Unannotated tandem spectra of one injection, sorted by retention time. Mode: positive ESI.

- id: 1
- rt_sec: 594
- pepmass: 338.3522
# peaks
[67.054, 171]
[69.070, 830]
[71.085, 232]
[79.054, 382]
[81.070, 401]
[83.085, 1000]
[86.059, 329]
[93.070, 608]
[95.085, 565]
[97.064, 488]
[97.101, 726]
[100.075, 516]
[107.085, 523]
[109.101, 413]
[111.080, 448]
[111.116, 286]
[114.090, 344]
[121.100, 494]
[125.096, 214]
[135.116, 416]
[139.112, 254]
[149.132, 323]

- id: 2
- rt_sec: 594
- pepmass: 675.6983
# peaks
[83.086, 30]
[97.065, 31]
[97.102, 64]
[109.101, 33]
[111.116, 32]
[114.092, 40]
[121.100, 38]
[123.115, 45]
[135.117, 48]
[139.111, 33]
[149.130, 35]
[170.150, 34]
[184.168, 43]
[200.952, 41]
[226.218, 30]
[254.249, 30]
[303.304, 147]
[321.315, 280]
[322.319, 96]
[338.341, 1000]
[339.345, 251]
[340.350, 46]

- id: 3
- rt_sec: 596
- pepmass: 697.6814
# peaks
[123.045, 39]
[167.071, 29]
[177.079, 31]
[179.069, 33]
[181.082, 28]
[193.085, 41]
[195.096, 33]
[197.077, 51]
[211.093, 28]
[218.917, 62]
[226.949, 107]
[237.107, 28]
[242.842, 41]
[252.877, 51]
[309.005, 30]
[323.104, 34]
[325.158, 50]
[351.183, 34]
[360.324, 1000]
[361.327, 203]
[381.191, 29]
[385.184, 50]

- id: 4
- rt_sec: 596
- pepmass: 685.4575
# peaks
[123.041, 1000]
[163.071, 398]
[179.063, 379]
[191.028, 349]
[197.074, 616]
[205.053, 369]
[209.077, 505]
[216.925, 815]
[225.069, 320]
[226.952, 505]
[237.107, 325]
[251.123, 349]
[253.103, 849]
[267.126, 306]
[307.154, 384]
[309.131, 301]
[311.143, 364]
[351.182, 335]
[368.212, 291]
[628.584, 296]
[683.321, 296]
[683.506, 340]

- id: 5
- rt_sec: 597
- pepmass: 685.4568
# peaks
[123.042, 653]
[137.059, 411]
[158.963, 671]
[165.050, 311]
[195.100, 297]
[197.077, 324]
[216.923, 1000]
[226.950, 863]
[237.108, 630]
[252.874, 338]
[253.105, 338]
[263.131, 366]
[267.116, 370]
[284.812, 370]
[295.154, 406]
[311.147, 320]
[351.176, 366]
[419.309, 292]
[627.538, 343]
[628.539, 283]
[683.330, 356]
[683.515, 311]

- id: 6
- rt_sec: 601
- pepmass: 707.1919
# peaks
[123.041, 292]
[137.059, 263]
[138.062, 217]
[193.084, 310]
[197.077, 399]
[200.952, 1000]
[216.923, 381]
[226.948, 388]
[235.134, 462]
[237.117, 306]
[276.039, 213]
[284.952, 206]
[336.924, 406]
[367.167, 338]
[370.199, 245]
[401.176, 245]
[459.370, 221]
[581.488, 235]
[663.455, 238]
[679.704, 203]
[705.383, 245]

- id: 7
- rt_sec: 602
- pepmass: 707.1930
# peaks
[123.041, 829]
[124.049, 417]
[133.110, 279]
[137.056, 731]
[158.964, 500]
[197.077, 676]
[200.950, 564]
[205.089, 294]
[209.080, 363]
[216.922, 314]
[223.091, 289]
[226.955, 706]
[237.109, 535]
[239.093, 392]
[251.123, 363]
[334.102, 284]
[336.929, 1000]
[347.251, 387]
[349.156, 319]
[395.125, 363]
[705.496, 299]

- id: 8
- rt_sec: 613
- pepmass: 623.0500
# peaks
[80.948, 87]
[90.976, 63]
[121.061, 65]
[123.039, 112]
[179.067, 86]
[197.077, 77]
[200.947, 67]
[209.076, 76]
[216.923, 104]
[237.107, 66]
[351.967, 118]
[393.973, 223]
[413.976, 118]
[415.969, 212]
[455.985, 332]
[475.993, 236]
[477.986, 467]
[478.985, 77]
[540.006, 1000]
[541.019, 92]
[558.013, 323]
[621.424, 66]

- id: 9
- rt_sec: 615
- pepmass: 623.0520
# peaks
[123.042, 75]
[195.099, 81]
[205.083, 55]
[216.925, 58]
[219.096, 70]
[279.162, 52]
[289.946, 70]
[295.147, 58]
[331.955, 158]
[351.176, 83]
[393.969, 137]
[413.973, 93]
[415.981, 134]
[455.989, 198]
[475.994, 148]
[477.989, 310]
[478.994, 101]
[540.007, 1000]
[541.011, 115]
[558.015, 266]
[559.021, 62]
[621.354, 69]

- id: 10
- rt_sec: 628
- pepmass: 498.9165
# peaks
[83.060, 50]
[90.977, 131]
[121.061, 83]
[123.040, 114]
[137.055, 142]
[158.964, 345]
[164.082, 57]
[181.084, 61]
[195.101, 65]
[197.076, 93]
[209.078, 50]
[211.097, 68]
[216.924, 54]
[223.093, 47]
[226.951, 1000]
[237.108, 149]
[251.122, 63]
[253.103, 87]
[295.149, 84]
[311.153, 52]
[497.238, 142]
[497.305, 52]

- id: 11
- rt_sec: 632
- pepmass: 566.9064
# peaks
[90.976, 51]
[123.040, 147]
[137.057, 60]
[158.962, 46]
[189.056, 47]
[193.084, 54]
[209.080, 110]
[221.114, 58]
[226.951, 1000]
[251.124, 71]
[253.105, 54]
[281.099, 51]
[289.142, 52]
[294.935, 130]
[309.138, 46]
[311.141, 50]
[323.154, 71]
[362.922, 122]
[499.255, 60]
[565.260, 94]
[565.300, 107]
[565.347, 88]

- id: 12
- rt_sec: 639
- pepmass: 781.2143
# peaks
[90.975, 331]
[123.037, 342]
[165.050, 394]
[195.063, 327]
[197.078, 547]
[200.951, 580]
[211.093, 323]
[216.922, 1000]
[223.134, 271]
[226.953, 833]
[235.131, 234]
[296.154, 242]
[325.137, 361]
[352.904, 294]
[367.165, 227]
[371.114, 260]
[384.901, 227]
[410.855, 238]
[447.156, 268]
[481.237, 353]
[561.414, 238]
[779.515, 424]

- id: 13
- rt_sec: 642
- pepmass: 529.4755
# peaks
[80.947, 160]
[90.977, 592]
[123.042, 557]
[134.077, 155]
[153.050, 201]
[158.962, 1000]
[163.071, 168]
[165.084, 223]
[179.067, 206]
[193.078, 168]
[200.951, 304]
[209.077, 158]
[211.092, 155]
[221.117, 212]
[226.952, 307]
[527.451, 375]

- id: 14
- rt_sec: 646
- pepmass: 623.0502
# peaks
[90.977, 153]
[137.056, 117]
[158.963, 230]
[181.081, 124]
[200.950, 124]
[209.079, 129]
[216.922, 399]
[218.921, 139]
[226.951, 290]
[289.945, 132]
[331.947, 106]
[351.958, 103]
[353.953, 122]
[393.975, 117]
[415.967, 163]
[416.954, 94]
[455.991, 339]
[475.989, 155]
[477.992, 357]
[540.007, 1000]
[541.010, 125]
[558.018, 332]

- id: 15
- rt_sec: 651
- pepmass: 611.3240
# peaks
[83.061, 44]
[123.042, 98]
[137.057, 35]
[158.963, 34]
[181.079, 72]
[193.083, 58]
[200.951, 1000]
[216.920, 112]
[221.116, 45]
[226.950, 79]
[251.125, 81]
[265.106, 53]
[267.120, 32]
[325.155, 44]
[327.145, 45]
[336.928, 55]
[339.145, 33]
[345.157, 42]
[349.202, 34]
[609.341, 176]
[609.398, 33]

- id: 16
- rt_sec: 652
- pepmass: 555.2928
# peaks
[90.976, 560]
[123.041, 643]
[124.046, 234]
[137.055, 486]
[153.055, 246]
[158.965, 677]
[181.083, 317]
[195.099, 255]
[211.094, 440]
[216.921, 791]
[221.113, 255]
[226.951, 1000]
[237.111, 342]
[251.126, 249]
[253.106, 237]
[281.133, 295]
[311.141, 345]
[323.148, 320]
[335.203, 246]
[351.178, 231]
[553.269, 378]
[555.294, 255]

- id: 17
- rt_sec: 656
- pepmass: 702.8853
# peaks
[153.053, 69]
[158.962, 127]
[169.049, 65]
[181.081, 42]
[191.109, 37]
[195.104, 44]
[200.950, 53]
[205.049, 50]
[216.923, 75]
[226.950, 1000]
[237.109, 74]
[239.087, 63]
[267.115, 40]
[323.147, 48]
[362.926, 171]
[377.151, 37]
[430.909, 56]
[520.752, 79]
[643.563, 41]
[644.550, 42]
[671.377, 69]
[699.542, 47]

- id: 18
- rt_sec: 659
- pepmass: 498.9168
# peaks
[90.977, 430]
[121.064, 61]
[123.042, 144]
[137.059, 56]
[158.964, 360]
[179.067, 102]
[181.082, 88]
[195.100, 49]
[209.080, 49]
[226.952, 1000]
[235.131, 58]
[237.112, 80]
[245.042, 54]
[253.104, 128]
[267.118, 52]
[309.125, 53]
[311.148, 50]
[311.182, 69]
[367.174, 81]
[497.239, 122]
[497.268, 96]
[497.352, 50]

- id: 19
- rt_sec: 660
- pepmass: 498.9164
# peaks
[90.978, 154]
[123.041, 126]
[137.059, 82]
[158.962, 380]
[160.970, 43]
[163.071, 35]
[165.050, 40]
[197.074, 47]
[223.094, 57]
[226.952, 1000]
[227.952, 40]
[237.107, 62]
[251.126, 55]
[253.102, 57]
[293.131, 43]
[309.171, 57]
[311.143, 49]
[367.169, 59]
[423.201, 38]
[496.255, 40]
[497.237, 64]
[497.273, 63]

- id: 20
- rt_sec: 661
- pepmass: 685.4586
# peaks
[90.973, 199]
[121.061, 136]
[123.039, 343]
[132.985, 168]
[137.056, 189]
[158.962, 233]
[181.082, 320]
[193.080, 147]
[195.101, 180]
[200.956, 171]
[216.921, 729]
[218.919, 287]
[223.093, 229]
[226.951, 1000]
[235.127, 171]
[237.106, 194]
[253.105, 210]
[269.142, 133]
[311.143, 194]
[451.238, 168]
[683.545, 185]
[683.630, 196]

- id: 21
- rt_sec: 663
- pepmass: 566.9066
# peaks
[90.978, 253]
[123.041, 79]
[137.057, 90]
[158.964, 513]
[162.997, 71]
[175.038, 68]
[181.082, 188]
[197.083, 87]
[216.925, 61]
[219.097, 69]
[223.093, 69]
[226.950, 1000]
[235.134, 66]
[295.116, 60]
[311.294, 94]
[321.131, 94]
[323.145, 106]
[323.188, 76]
[333.164, 62]
[419.277, 56]
[481.285, 55]
[564.610, 54]

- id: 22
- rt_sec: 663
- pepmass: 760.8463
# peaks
[123.042, 138]
[123.079, 55]
[158.963, 168]
[179.064, 60]
[205.082, 95]
[216.922, 400]
[226.951, 1000]
[253.141, 78]
[273.142, 56]
[298.971, 71]
[352.905, 112]
[354.895, 209]
[362.921, 264]
[381.191, 67]
[383.208, 57]
[401.188, 55]
[420.878, 202]
[430.915, 122]
[483.262, 55]
[757.408, 59]
[757.588, 61]
[758.023, 58]

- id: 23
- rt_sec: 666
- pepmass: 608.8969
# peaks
[64.980, 77]
[123.041, 107]
[137.057, 67]
[138.061, 57]
[147.051, 45]
[158.968, 49]
[162.997, 51]
[163.070, 47]
[179.068, 52]
[181.085, 50]
[193.084, 77]
[197.076, 57]
[200.952, 1000]
[209.077, 58]
[216.921, 58]
[226.951, 105]
[237.107, 138]
[307.156, 62]
[323.152, 48]
[336.928, 111]
[605.427, 52]
[607.308, 47]

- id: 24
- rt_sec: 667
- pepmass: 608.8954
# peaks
[123.042, 55]
[152.044, 38]
[158.962, 102]
[163.003, 38]
[175.147, 36]
[197.079, 51]
[200.952, 1000]
[221.117, 59]
[226.956, 106]
[237.109, 41]
[251.127, 42]
[261.072, 39]
[265.173, 49]
[279.121, 49]
[295.151, 54]
[307.110, 46]
[323.150, 52]
[336.927, 103]
[347.249, 38]
[379.171, 37]
[404.911, 73]
[607.378, 42]

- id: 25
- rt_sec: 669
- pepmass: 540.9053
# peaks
[121.061, 66]
[123.040, 113]
[179.070, 58]
[181.083, 156]
[193.081, 79]
[197.076, 72]
[200.952, 1000]
[201.958, 63]
[223.095, 84]
[226.953, 128]
[237.112, 92]
[251.123, 60]
[253.107, 75]
[253.141, 61]
[283.111, 71]
[295.151, 162]
[336.927, 405]
[353.189, 72]
[365.191, 55]
[404.904, 66]
[538.261, 85]
[539.282, 209]

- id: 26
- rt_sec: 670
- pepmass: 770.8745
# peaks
[90.976, 124]
[123.042, 80]
[153.056, 91]
[158.964, 61]
[181.084, 72]
[195.098, 73]
[200.951, 82]
[209.076, 81]
[216.923, 94]
[226.951, 1000]
[237.112, 83]
[252.127, 62]
[255.122, 65]
[295.150, 85]
[339.139, 62]
[351.177, 63]
[362.925, 344]
[407.196, 63]
[420.892, 80]
[430.912, 249]
[432.836, 63]
[767.369, 63]

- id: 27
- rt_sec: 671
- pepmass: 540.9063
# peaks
[90.977, 59]
[123.042, 56]
[137.058, 50]
[179.067, 73]
[195.101, 75]
[200.952, 1000]
[209.078, 75]
[216.920, 85]
[223.094, 51]
[226.951, 69]
[235.128, 84]
[237.107, 93]
[239.091, 80]
[251.123, 64]
[295.141, 55]
[297.130, 43]
[309.178, 65]
[336.925, 145]
[353.165, 48]
[538.270, 61]
[539.232, 51]
[539.280, 153]

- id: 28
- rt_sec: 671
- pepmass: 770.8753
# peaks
[123.040, 129]
[158.965, 153]
[174.951, 58]
[175.033, 53]
[200.953, 180]
[216.922, 161]
[226.951, 1000]
[231.060, 69]
[237.107, 101]
[271.116, 63]
[294.943, 117]
[336.923, 60]
[351.179, 85]
[362.924, 303]
[368.889, 112]
[399.206, 53]
[430.908, 294]
[436.877, 66]
[467.223, 63]
[497.229, 58]
[582.876, 91]
[768.663, 72]

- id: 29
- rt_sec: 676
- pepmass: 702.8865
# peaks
[64.979, 39]
[90.976, 96]
[123.041, 79]
[137.057, 64]
[158.964, 129]
[181.081, 73]
[200.949, 106]
[209.081, 54]
[211.092, 51]
[216.923, 95]
[226.952, 1000]
[237.108, 46]
[253.143, 40]
[295.148, 44]
[311.149, 47]
[341.162, 43]
[362.926, 211]
[430.912, 78]
[569.306, 45]
[671.372, 130]
[672.387, 42]
[699.587, 46]

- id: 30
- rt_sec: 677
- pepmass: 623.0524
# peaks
[123.042, 127]
[158.962, 160]
[209.082, 132]
[216.923, 422]
[226.951, 697]
[237.114, 113]
[249.107, 167]
[331.954, 106]
[352.900, 129]
[353.158, 127]
[373.968, 101]
[393.969, 246]
[413.976, 142]
[415.978, 148]
[455.987, 269]
[475.987, 230]
[477.987, 276]
[478.983, 110]
[540.005, 1000]
[541.013, 172]
[558.018, 338]
[621.329, 92]

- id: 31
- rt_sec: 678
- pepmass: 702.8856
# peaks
[123.042, 225]
[132.988, 66]
[200.951, 125]
[226.950, 939]
[255.116, 87]
[269.133, 73]
[294.931, 192]
[295.152, 96]
[298.972, 86]
[352.900, 69]
[362.926, 1000]
[430.914, 708]
[498.901, 213]
[671.389, 197]
[672.396, 70]
[699.340, 82]
[699.492, 73]
[699.631, 151]
[700.339, 67]
[700.425, 112]
[700.606, 182]
[701.356, 123]

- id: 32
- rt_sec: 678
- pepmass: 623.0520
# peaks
[90.975, 271]
[123.038, 111]
[125.987, 107]
[153.054, 122]
[158.963, 377]
[193.081, 118]
[200.952, 354]
[216.923, 311]
[218.923, 224]
[226.951, 789]
[237.105, 134]
[251.123, 115]
[331.950, 147]
[393.964, 152]
[415.971, 145]
[455.981, 180]
[457.987, 109]
[475.995, 300]
[477.989, 274]
[540.007, 1000]
[541.011, 168]
[558.017, 301]

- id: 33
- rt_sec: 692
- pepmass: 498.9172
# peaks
[83.058, 94]
[90.976, 646]
[121.060, 63]
[123.041, 143]
[137.059, 96]
[158.964, 1000]
[162.996, 177]
[163.070, 78]
[169.049, 53]
[181.084, 94]
[206.088, 50]
[226.952, 346]
[237.114, 81]
[253.102, 83]
[267.112, 48]
[293.135, 79]
[295.118, 50]
[311.144, 48]
[335.176, 50]
[373.204, 48]
[497.230, 48]
[497.271, 53]

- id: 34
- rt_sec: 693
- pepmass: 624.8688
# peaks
[123.039, 42]
[158.962, 39]
[200.953, 27]
[216.922, 78]
[226.951, 141]
[235.129, 24]
[270.000, 21]
[295.150, 27]
[477.991, 32]
[540.004, 109]
[558.009, 55]
[622.028, 1000]
[623.027, 197]

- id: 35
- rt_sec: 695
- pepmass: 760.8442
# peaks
[90.976, 57]
[137.057, 97]
[158.964, 97]
[193.083, 51]
[200.949, 96]
[201.053, 56]
[216.922, 264]
[218.918, 212]
[226.951, 1000]
[227.956, 97]
[253.100, 54]
[284.912, 88]
[285.127, 54]
[336.923, 63]
[352.899, 350]
[354.998, 54]
[357.150, 55]
[362.923, 210]
[404.919, 94]
[420.882, 187]
[421.889, 54]
[758.644, 78]

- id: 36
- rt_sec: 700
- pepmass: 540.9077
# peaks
[64.977, 62]
[83.060, 80]
[123.040, 133]
[137.058, 72]
[158.965, 65]
[177.085, 57]
[179.068, 100]
[181.086, 130]
[193.086, 83]
[200.951, 1000]
[221.116, 93]
[223.091, 59]
[226.951, 107]
[235.131, 91]
[237.107, 123]
[251.091, 67]
[251.126, 98]
[283.264, 72]
[295.190, 93]
[311.300, 58]
[313.162, 61]
[323.140, 56]

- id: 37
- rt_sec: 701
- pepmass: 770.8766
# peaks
[123.043, 81]
[158.966, 96]
[200.952, 117]
[212.095, 44]
[216.921, 116]
[226.950, 1000]
[227.956, 59]
[237.111, 47]
[269.132, 47]
[294.934, 97]
[295.150, 92]
[309.164, 55]
[323.148, 51]
[336.932, 82]
[337.169, 52]
[362.927, 290]
[378.917, 68]
[430.912, 94]
[439.187, 49]
[498.903, 60]
[768.600, 53]
[768.743, 49]

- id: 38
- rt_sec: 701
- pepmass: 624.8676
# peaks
[90.977, 26]
[123.041, 28]
[158.964, 45]
[200.954, 26]
[216.921, 38]
[226.951, 126]
[295.151, 22]
[352.894, 23]
[415.974, 36]
[455.986, 37]
[477.991, 30]
[540.005, 121]
[558.016, 42]
[622.028, 1000]
[623.033, 157]

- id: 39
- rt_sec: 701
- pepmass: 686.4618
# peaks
[90.976, 311]
[123.039, 338]
[137.055, 213]
[158.963, 476]
[179.062, 196]
[193.080, 203]
[197.077, 228]
[209.078, 235]
[211.094, 273]
[216.924, 649]
[218.917, 343]
[226.951, 1000]
[281.131, 170]
[295.149, 216]
[311.140, 248]
[325.160, 173]
[369.187, 313]
[381.189, 231]
[437.192, 193]
[683.341, 208]
[683.518, 175]
[684.633, 178]

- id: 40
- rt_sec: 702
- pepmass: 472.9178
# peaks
[90.974, 73]
[123.041, 48]
[132.985, 54]
[137.056, 43]
[179.070, 51]
[197.078, 81]
[200.952, 1000]
[205.043, 71]
[207.099, 41]
[209.075, 66]
[217.042, 49]
[247.095, 41]
[255.123, 48]
[267.158, 46]
[311.148, 50]
[336.925, 63]
[337.949, 43]
[341.156, 58]
[347.175, 62]
[367.181, 43]
[471.229, 76]
[471.339, 55]

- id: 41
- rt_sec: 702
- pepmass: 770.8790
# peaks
[80.947, 58]
[158.961, 74]
[197.077, 69]
[200.951, 132]
[216.923, 96]
[221.114, 62]
[226.952, 1000]
[227.954, 159]
[235.093, 73]
[251.123, 99]
[267.086, 58]
[267.116, 74]
[294.937, 138]
[295.154, 60]
[311.146, 59]
[336.926, 58]
[341.056, 67]
[362.925, 446]
[430.913, 298]
[431.919, 77]
[498.898, 95]
[713.643, 57]

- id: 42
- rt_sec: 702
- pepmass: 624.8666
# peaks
[90.975, 32]
[158.966, 37]
[200.953, 25]
[216.922, 61]
[226.951, 120]
[253.108, 24]
[393.970, 33]
[475.996, 37]
[477.986, 47]
[540.004, 91]
[541.014, 27]
[558.018, 51]
[622.029, 1000]
[623.032, 158]

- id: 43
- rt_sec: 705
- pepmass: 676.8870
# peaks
[90.976, 87]
[137.056, 78]
[158.963, 98]
[197.078, 112]
[200.952, 1000]
[216.923, 187]
[223.093, 79]
[226.951, 206]
[235.133, 110]
[237.112, 118]
[253.101, 73]
[265.098, 67]
[293.171, 58]
[307.155, 85]
[321.126, 79]
[336.928, 385]
[337.161, 69]
[361.235, 64]
[367.184, 60]
[613.548, 65]
[614.558, 108]
[673.571, 78]

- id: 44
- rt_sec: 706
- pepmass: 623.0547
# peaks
[123.042, 71]
[158.965, 128]
[200.954, 191]
[216.924, 236]
[218.917, 104]
[226.950, 1000]
[254.112, 72]
[265.109, 116]
[289.100, 78]
[311.141, 74]
[321.134, 95]
[352.896, 398]
[362.922, 95]
[420.881, 126]
[420.984, 78]
[430.910, 93]
[489.244, 74]
[620.330, 110]
[620.419, 79]
[620.480, 76]
[621.326, 123]
[621.431, 72]

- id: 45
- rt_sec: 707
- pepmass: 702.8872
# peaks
[90.975, 94]
[123.040, 67]
[158.964, 203]
[159.966, 39]
[193.083, 50]
[195.106, 35]
[197.078, 42]
[209.079, 48]
[211.097, 41]
[226.951, 1000]
[227.954, 48]
[269.143, 35]
[294.939, 46]
[298.971, 42]
[323.151, 49]
[327.141, 36]
[362.930, 182]
[411.194, 32]
[430.912, 55]
[699.597, 42]
[700.412, 34]
[700.601, 36]

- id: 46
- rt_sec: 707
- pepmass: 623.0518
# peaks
[90.977, 154]
[123.041, 205]
[125.992, 103]
[158.963, 246]
[193.085, 126]
[200.950, 165]
[209.078, 145]
[216.924, 424]
[218.917, 108]
[226.954, 374]
[293.136, 120]
[309.132, 109]
[357.150, 97]
[393.966, 222]
[413.977, 194]
[455.992, 138]
[475.988, 200]
[477.985, 104]
[540.008, 1000]
[541.010, 171]
[558.015, 460]
[621.420, 119]

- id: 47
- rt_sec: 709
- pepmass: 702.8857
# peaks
[90.975, 80]
[137.056, 33]
[158.965, 214]
[195.097, 28]
[200.949, 71]
[206.892, 28]
[209.072, 29]
[211.092, 55]
[216.923, 29]
[225.076, 41]
[226.952, 1000]
[249.113, 30]
[251.130, 34]
[281.139, 28]
[294.937, 38]
[309.163, 43]
[362.925, 139]
[430.917, 94]
[699.614, 31]
[699.641, 36]
[700.558, 38]
[700.632, 34]

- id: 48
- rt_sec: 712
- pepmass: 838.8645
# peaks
[123.043, 94]
[158.962, 55]
[200.951, 71]
[216.922, 76]
[218.922, 50]
[226.951, 1000]
[237.105, 91]
[272.974, 51]
[294.935, 118]
[295.107, 65]
[325.023, 44]
[342.871, 54]
[352.889, 47]
[362.926, 502]
[399.179, 52]
[430.913, 453]
[431.904, 47]
[446.899, 47]
[498.902, 118]
[499.909, 50]
[514.881, 47]
[566.885, 130]

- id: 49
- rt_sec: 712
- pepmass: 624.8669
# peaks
[90.976, 44]
[123.041, 36]
[137.057, 25]
[158.963, 64]
[200.950, 44]
[216.922, 63]
[218.918, 29]
[226.952, 126]
[237.111, 26]
[475.993, 28]
[477.991, 37]
[540.010, 118]
[558.015, 27]
[622.029, 1000]
[623.031, 199]

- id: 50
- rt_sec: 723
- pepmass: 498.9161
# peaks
[90.977, 170]
[123.042, 52]
[138.064, 20]
[158.963, 336]
[181.082, 55]
[193.084, 27]
[195.098, 39]
[211.095, 34]
[223.091, 30]
[226.951, 1000]
[227.956, 34]
[237.112, 37]
[253.103, 50]
[255.081, 23]
[293.171, 28]
[295.150, 34]
[367.170, 36]
[423.207, 23]
[496.222, 25]
[496.257, 20]
[497.234, 52]
[497.276, 54]

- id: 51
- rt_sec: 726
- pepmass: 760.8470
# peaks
[80.948, 60]
[123.040, 76]
[158.963, 103]
[181.045, 86]
[197.081, 106]
[200.951, 173]
[216.923, 464]
[226.952, 1000]
[294.934, 64]
[311.151, 116]
[325.153, 72]
[352.897, 343]
[354.898, 95]
[357.030, 66]
[362.925, 231]
[420.888, 385]
[422.881, 173]
[430.911, 98]
[443.216, 64]
[488.878, 62]
[757.690, 78]
[758.650, 87]

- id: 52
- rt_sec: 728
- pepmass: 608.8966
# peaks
[99.042, 33]
[123.041, 71]
[179.066, 44]
[191.067, 35]
[193.080, 33]
[200.951, 1000]
[205.078, 32]
[209.075, 76]
[216.920, 38]
[226.946, 67]
[235.130, 73]
[237.109, 39]
[247.129, 38]
[249.113, 32]
[251.124, 32]
[267.116, 37]
[272.977, 42]
[280.897, 41]
[336.926, 107]
[381.180, 36]
[404.909, 42]
[539.233, 33]

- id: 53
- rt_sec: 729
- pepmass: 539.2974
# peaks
[64.978, 112]
[82.944, 65]
[90.976, 131]
[123.041, 161]
[137.058, 81]
[158.966, 78]
[193.081, 113]
[195.097, 58]
[200.952, 1000]
[205.045, 58]
[216.920, 102]
[221.111, 87]
[237.110, 73]
[239.126, 102]
[256.265, 160]
[283.261, 142]
[284.295, 80]
[293.136, 89]
[311.294, 90]
[437.213, 67]
[537.253, 226]
[537.350, 79]

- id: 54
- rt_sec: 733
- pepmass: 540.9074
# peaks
[123.044, 98]
[137.057, 105]
[153.050, 56]
[158.968, 57]
[179.102, 93]
[193.085, 100]
[195.061, 60]
[195.101, 84]
[197.079, 62]
[200.952, 1000]
[221.112, 77]
[223.097, 112]
[235.129, 88]
[237.107, 147]
[256.266, 64]
[295.152, 66]
[311.295, 170]
[312.293, 60]
[341.155, 57]
[351.183, 59]
[409.213, 95]
[539.270, 99]

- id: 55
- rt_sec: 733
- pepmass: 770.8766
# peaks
[90.975, 84]
[137.056, 43]
[158.966, 143]
[163.118, 42]
[181.083, 62]
[197.078, 60]
[200.950, 93]
[216.923, 59]
[226.951, 1000]
[237.115, 42]
[251.125, 64]
[265.104, 41]
[277.141, 59]
[294.944, 79]
[299.054, 41]
[362.926, 452]
[363.925, 59]
[420.881, 46]
[430.913, 243]
[431.939, 47]
[767.711, 46]
[768.686, 56]

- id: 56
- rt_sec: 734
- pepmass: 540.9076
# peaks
[64.979, 97]
[83.061, 89]
[90.976, 121]
[123.041, 70]
[137.057, 107]
[158.960, 68]
[181.081, 95]
[191.027, 52]
[200.951, 1000]
[223.093, 79]
[237.110, 101]
[251.123, 98]
[256.260, 85]
[267.114, 98]
[283.260, 94]
[295.154, 107]
[311.291, 170]
[323.148, 72]
[409.216, 86]
[411.232, 66]
[539.282, 104]
[539.347, 57]

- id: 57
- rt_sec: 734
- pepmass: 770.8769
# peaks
[90.977, 107]
[123.040, 68]
[137.055, 54]
[158.962, 146]
[200.952, 226]
[216.921, 103]
[226.950, 1000]
[227.950, 63]
[251.125, 84]
[283.112, 67]
[294.934, 111]
[295.149, 58]
[310.171, 54]
[311.139, 52]
[337.166, 72]
[362.924, 305]
[423.200, 52]
[430.915, 178]
[481.222, 52]
[497.273, 75]
[498.899, 67]
[767.714, 53]

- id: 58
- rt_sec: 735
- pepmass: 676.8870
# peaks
[123.040, 160]
[132.984, 67]
[137.061, 61]
[158.961, 155]
[159.039, 59]
[164.081, 68]
[197.076, 132]
[200.951, 1000]
[216.920, 98]
[226.950, 284]
[236.134, 58]
[237.108, 76]
[253.102, 62]
[279.116, 67]
[319.165, 58]
[336.928, 383]
[373.089, 65]
[404.910, 93]
[425.217, 70]
[557.497, 76]
[673.574, 61]
[674.482, 56]

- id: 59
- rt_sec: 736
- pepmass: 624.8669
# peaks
[90.977, 44]
[123.041, 44]
[137.055, 25]
[158.963, 94]
[200.949, 41]
[211.093, 23]
[216.923, 85]
[218.918, 28]
[226.950, 97]
[323.151, 21]
[455.989, 26]
[477.986, 36]
[540.004, 120]
[558.016, 24]
[622.029, 1000]
[623.034, 173]

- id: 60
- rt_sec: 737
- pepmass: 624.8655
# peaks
[90.977, 38]
[158.963, 44]
[177.090, 20]
[200.951, 33]
[216.921, 73]
[218.920, 28]
[226.952, 120]
[475.993, 31]
[477.986, 60]
[540.005, 108]
[558.017, 40]
[622.029, 1000]
[623.033, 187]

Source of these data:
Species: Homo sapiens
MS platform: maXis
Preparation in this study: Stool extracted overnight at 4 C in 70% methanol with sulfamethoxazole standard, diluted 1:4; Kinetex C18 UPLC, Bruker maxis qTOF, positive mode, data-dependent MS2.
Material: feces
Clinical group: Crohn's disease
Study: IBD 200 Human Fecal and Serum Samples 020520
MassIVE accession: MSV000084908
